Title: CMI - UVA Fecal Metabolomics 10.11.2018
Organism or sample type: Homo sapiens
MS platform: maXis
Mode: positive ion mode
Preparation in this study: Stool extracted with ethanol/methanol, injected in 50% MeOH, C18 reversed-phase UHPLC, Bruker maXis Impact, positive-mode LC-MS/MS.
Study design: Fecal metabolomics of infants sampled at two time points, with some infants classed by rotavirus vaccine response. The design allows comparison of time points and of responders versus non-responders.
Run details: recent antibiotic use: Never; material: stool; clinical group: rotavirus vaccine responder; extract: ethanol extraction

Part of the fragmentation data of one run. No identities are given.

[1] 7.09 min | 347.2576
mass | Relative
81.0678 | 90
84.0713 | 95
135.1202 | 129
151.9470 | 76
159.9687 | 79
161.0101 | 74
163.0748 | 84
183.0060 | 74
197.0835 | 95
233.9036 | 79
246.9419 | 82
299.1964 | 111
345.2064 | 129
347.2538 | 999

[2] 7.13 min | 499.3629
mass | Relative
115.9658 | 95
158.9752 | 65
162.1385 | 71
193.1283 | 68
244.8172 | 65
253.8004 | 66
256.8625 | 63
337.1539 | 70
375.3323 | 68
415.2528 | 65
433.3261 | 63
497.3186 | 113
497.3541 | 68
499.3635 | 999

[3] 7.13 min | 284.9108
mass | Relative
98.9643 | 263
109.1056 | 270
115.9656 | 315
117.9604 | 308
122.1040 | 360
192.8833 | 293
210.8887 | 541
218.8731 | 331
227.1376 | 270
246.8998 | 285
251.9135 | 398
253.9071 | 293
261.8972 | 999
263.8927 | 526

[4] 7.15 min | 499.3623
mass | Relative
99.0844 | 124
123.0425 | 100
139.1152 | 135
170.0569 | 129
183.0287 | 100
197.9254 | 105
206.8483 | 102
240.0926 | 100
289.2130 | 97
345.0073 | 118
399.8175 | 121
412.7989 | 108
451.7527 | 97
499.3639 | 999

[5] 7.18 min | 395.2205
mass | Relative
116.9719 | 261
131.0018 | 217
140.9984 | 198
152.9983 | 161
170.9944 | 183
174.9908 | 317
184.9857 | 208
189.0054 | 196
203.0193 | 172
331.1812 | 367
349.1922 | 515
351.1822 | 259
367.2019 | 999
369.1995 | 330

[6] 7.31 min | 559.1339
mass | Relative
143.0141 | 80
150.0671 | 80
188.9133 | 90
203.8745 | 109
209.0312 | 136
225.0657 | 97
239.0909 | 95
251.9749 | 82
286.8653 | 101
355.0726 | 82
356.0571 | 82
357.0634 | 121
556.3149 | 101
559.1348 | 999

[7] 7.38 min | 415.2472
mass | Relative
97.0628 | 46
121.0323 | 37
130.9999 | 41
137.0663 | 37
140.9882 | 39
169.0898 | 38
185.0075 | 35
189.0040 | 45
199.0282 | 36
203.0276 | 42
237.1177 | 37
339.1855 | 141
340.1858 | 57
415.2455 | 999

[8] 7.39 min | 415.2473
mass | Relative
133.9303 | 78
171.1109 | 90
174.9851 | 92
185.0100 | 176
186.9802 | 73
187.1474 | 71
189.0097 | 147
217.9894 | 69
239.0925 | 76
243.8823 | 86
339.1809 | 154
343.2482 | 80
413.2511 | 133
415.2443 | 999

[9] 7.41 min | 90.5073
mass | Relative
76.9332 | 186
78.9990 | 999
88.0063 | 504

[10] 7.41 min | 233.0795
mass | Relative
114.9545 | 59
115.9661 | 109
135.9712 | 83
150.9405 | 65
158.9665 | 77
181.0455 | 95
188.0949 | 109
205.0200 | 103
209.0242 | 68
233.0793 | 999

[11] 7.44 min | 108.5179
mass | Relative
87.9994 | 771
88.9980 | 323
90.0019 | 323
95.9527 | 257
97.0106 | 999
98.0145 | 828
99.0081 | 323
106.0191 | 342

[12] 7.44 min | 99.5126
mass | Relative
79.0000 | 89
82.0617 | 45
83.9970 | 48
88.0050 | 446
89.0031 | 51
93.9992 | 22
97.0099 | 999
98.0064 | 267
